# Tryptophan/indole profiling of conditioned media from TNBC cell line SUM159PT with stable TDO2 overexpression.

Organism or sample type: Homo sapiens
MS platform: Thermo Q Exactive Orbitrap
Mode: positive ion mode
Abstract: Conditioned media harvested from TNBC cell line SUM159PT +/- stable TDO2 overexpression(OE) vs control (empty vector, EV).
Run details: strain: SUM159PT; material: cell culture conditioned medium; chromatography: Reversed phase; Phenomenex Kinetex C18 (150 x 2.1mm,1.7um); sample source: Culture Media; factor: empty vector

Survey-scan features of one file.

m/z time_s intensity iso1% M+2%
90.072 203 4.8e3 - -
81.045 206 1.1e5 5 -
99.055 206 4.0e4 - -
140.082 206 3.5e4 - -
100.063 206 3.1e4 - -
85.040 206 2.5e4 - -
71.060 206 1.1e4 - -
72.044 206 6.1e3 - -
68.050 206 3.1e3 - -
74.096 208 9.3e4 - -
104.107 208 4.0e4 6 -
109.521 208 3.4e3 - -
239.106 209 5.2e3 - -
90.977 209 8.0e4 - -
74.096 210 1.1e5 - -
124.087 210 1.0e5 - -
69.045 210 3.6e4 - -
172.956 210 3.2e3 - -
226.216 210 3.1e3 - -
80.049 210 6.7e3 - -
90.977 211 6.0e4 - -
104.107 213 4.0e4 - -
122.924 213 8.9e3 - -
101.071 213 2.3e5 - -
84.064 215 3.7e4 - -
94.065 215 4.1e3 - -
391.284 216 3.9e3 - -
74.096 217 8.8e4 - -
393.297 217 3.5e3 - -
84.044 218 1.0e4 - -
768.553 218 7.2e3 - -
156.042 219 4.3e3 - -
140.082 219 1.8e4 - -
107.967 220 4.3e4 - -
213.983 220 4.0e3 - -
105.038 220 3.7e3 - -
110.522 220 3.6e3 - -
196.865 220 9.5e3 - -
90.977 221 1.4e5 - -
102.128 222 2.1e5 - -
